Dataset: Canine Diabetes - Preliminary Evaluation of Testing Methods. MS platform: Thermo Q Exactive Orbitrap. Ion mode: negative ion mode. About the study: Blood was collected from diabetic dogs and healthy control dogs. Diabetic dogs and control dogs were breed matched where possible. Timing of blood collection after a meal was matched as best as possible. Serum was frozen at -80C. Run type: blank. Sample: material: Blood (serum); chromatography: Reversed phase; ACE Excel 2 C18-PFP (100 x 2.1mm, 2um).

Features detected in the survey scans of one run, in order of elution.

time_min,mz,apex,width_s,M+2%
0.73,194.8534,5.4e4,1,-
0.73,220.9394,5.3e4,1,-
0.73,167.8536,4.9e4,1,-
0.73,171.8315,4.8e4,1,-
0.73,166.8563,4.6e4,1,-
0.73,181.8572,4.5e4,1,-
0.73,127.8701,4.2e4,4,-
0.73,161.8496,3.9e4,1,-
0.73,174.8282,3.7e4,1,-
0.73,184.8448,3.6e4,1,-
0.73,184.8585,3.5e4,1,-
0.73,186.8420,3.3e4,1,-
0.73,142.9097,3.3e4,1,-
0.73,114.9548,3.0e4,1,-
0.73,207.8365,2.8e5,1,-
0.73,205.8394,2.7e5,2,-
0.73,153.8685,2.3e5,2,-
0.73,132.8678,1.9e5,3,-
0.73,155.8657,1.5e5,2,41
0.73,233.8002,1.1e5,2,-
0.73,209.8338,9.3e4,2,-
0.73,182.8622,8.7e4,1,-
0.73,179.8415,8.5e4,2,-
0.73,148.9897,7.4e4,3,-
0.73,228.8034,7.3e4,2,-
0.73,172.8307,7.1e4,5,-
0.73,194.8955,7.1e4,1,-
0.73,192.8981,7.1e4,1,-
0.73,189.9887,5.9e4,2,-
0.73,174.9641,5.6e4,1,-
0.73,173.8429,4.9e4,1,-
0.73,192.8538,4.9e4,1,-
0.73,236.9685,4.9e4,1,-
0.73,181.8382,4.6e4,1,-
0.73,209.8495,4.4e4,2,-
0.73,206.8506,4.0e4,1,-
0.73,190.8558,3.7e4,1,-
0.73,185.8751,3.5e4,1,-
0.74,221.8517,3.1e5,3,-
0.74,180.8310,1.4e5,1,-
0.74,232.8000,1.1e5,2,-
0.74,230.8009,9.6e4,2,-
0.74,222.8523,9.2e4,2,-
0.74,125.8731,8.2e4,8,-
0.74,177.8447,7.3e4,3,-
0.74,231.8026,7.2e4,2,-
0.74,220.8550,6.9e4,3,-
0.74,235.7990,5.7e4,1,-
0.74,163.8465,5.1e4,1,-
0.74,238.8001,3.9e4,1,-
0.74,173.9897,8.7e4,2,-
0.74,121.9440,3.3e4,2,-
0.74,107.9855,3.1e4,2,-
0.74,174.8396,1.7e5,3,-
0.74,174.9862,1.5e5,3,-
0.74,234.8011,1.2e5,2,-
0.74,252.8437,9.7e4,2,-
0.74,236.7986,8.6e4,2,-
0.74,251.7738,6.6e4,3,-
0.74,249.7747,5.9e4,3,-
0.74,648.8736,5.8e4,4,-
0.74,249.8445,5.6e4,3,-
0.74,248.8431,5.2e4,3,-
0.74,251.8440,4.1e4,3,-
0.74,188.0007,3.8e4,1,-
0.74,231.8791,3.8e4,2,-
0.74,213.9970,3.8e4,1,-
0.75,105.0168,9.8e4,3,-
0.75,255.7725,7.7e4,3,-
0.75,250.8429,6.9e4,3,-
0.75,290.0156,6.6e4,2,-
0.75,229.8820,6.4e4,2,-
0.75,89.0239,6.1e4,2,-
0.75,291.0118,6.0e4,2,-
0.75,104.0206,5.7e4,2,-
0.75,246.8456,5.2e4,3,-
0.75,139.0012,5.0e4,2,-
0.75,244.9719,4.2e4,3,-
0.75,267.8557,3.3e4,1,-
0.75,254.8441,3.1e4,3,-
0.75,265.8589,3.0e4,2,-
0.75,247.0048,3.0e5,2,-
0.75,246.0086,2.8e5,2,-
0.75,96.9693,1.7e5,2,-
0.75,245.0121,1.3e5,1,-
0.75,175.0091,9.2e4,2,-
0.75,253.7744,7.3e4,3,-
0.75,131.0131,5.6e4,2,-
0.75,252.7742,4.6e4,3,-
0.75,289.0192,4.5e4,1,-
0.75,250.7765,4.2e4,3,-
0.75,234.0089,4.0e4,2,-
0.75,218.9931,3.5e4,1,-
0.75,247.7777,3.2e4,2,-
0.75,200.0092,3.2e4,2,-
0.75,184.0060,4.3e4,2,-
0.75,235.0051,3.8e4,1,-
0.76,190.9986,1.2e5,2,-
0.76,172.0058,1.0e5,3,-
0.76,190.0020,9.9e4,2,-
